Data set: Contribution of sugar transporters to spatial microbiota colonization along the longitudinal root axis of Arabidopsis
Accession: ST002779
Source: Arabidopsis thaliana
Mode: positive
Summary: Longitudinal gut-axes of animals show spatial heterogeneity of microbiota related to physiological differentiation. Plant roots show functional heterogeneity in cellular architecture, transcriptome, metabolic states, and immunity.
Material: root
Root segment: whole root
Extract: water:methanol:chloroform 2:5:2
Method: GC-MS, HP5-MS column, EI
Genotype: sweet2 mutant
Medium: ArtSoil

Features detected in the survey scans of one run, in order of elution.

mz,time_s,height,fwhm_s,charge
204.0,339,1.6e3,1,-
84.1,343,6.0e3,2,-
99.1,343,4.3e3,2,-
133.1,343,6.6e3,4,-
154.9,343,2.8e3,1,-
163.0,343,2.7e3,1,-
167.0,343,3.0e3,1,-
220.0,343,2.1e3,1,-
137.0,343,2.0e3,2,-
274.0,343,1.9e3,1,1
156.1,344,2.0e3,1,-
112.1,345,7.7e3,1,-
141.1,345,1.6e3,1,-
214.0,347,1.6e3,1,-
99.1,347,5.5e3,2,-
98.1,347,5.0e3,2,-
83.0,347,2.5e3,2,-
116.0,349,3.7e3,3,-
251.0,349,2.9e3,1,-
190.1,349,6.9e3,2,-
101.0,349,3.1e3,5,-
205.1,349,2.3e3,3,-
150.0,350,3.5e3,3,-
151.0,350,1.9e3,2,-
160.0,351,6.2e3,2,1
142.0,351,2.3e3,1,-
133.1,352,7.2e3,9,-
219.1,352,3.0e3,1,1
146.1,354,6.0e3,7,-
241.0,355,3.6e3,1,1
197.0,355,3.4e3,1,1
120.0,355,3.4e3,2,-
122.0,355,1.0e4,1,-
137.0,355,3.3e3,1,-
83.0,355,3.1e3,2,-
138.0,355,2.1e3,2,-
122.9,355,2.0e3,1,-
181.1,356,6.1e3,1,1
97.0,356,4.2e3,2,-
112.0,356,3.9e3,2,-
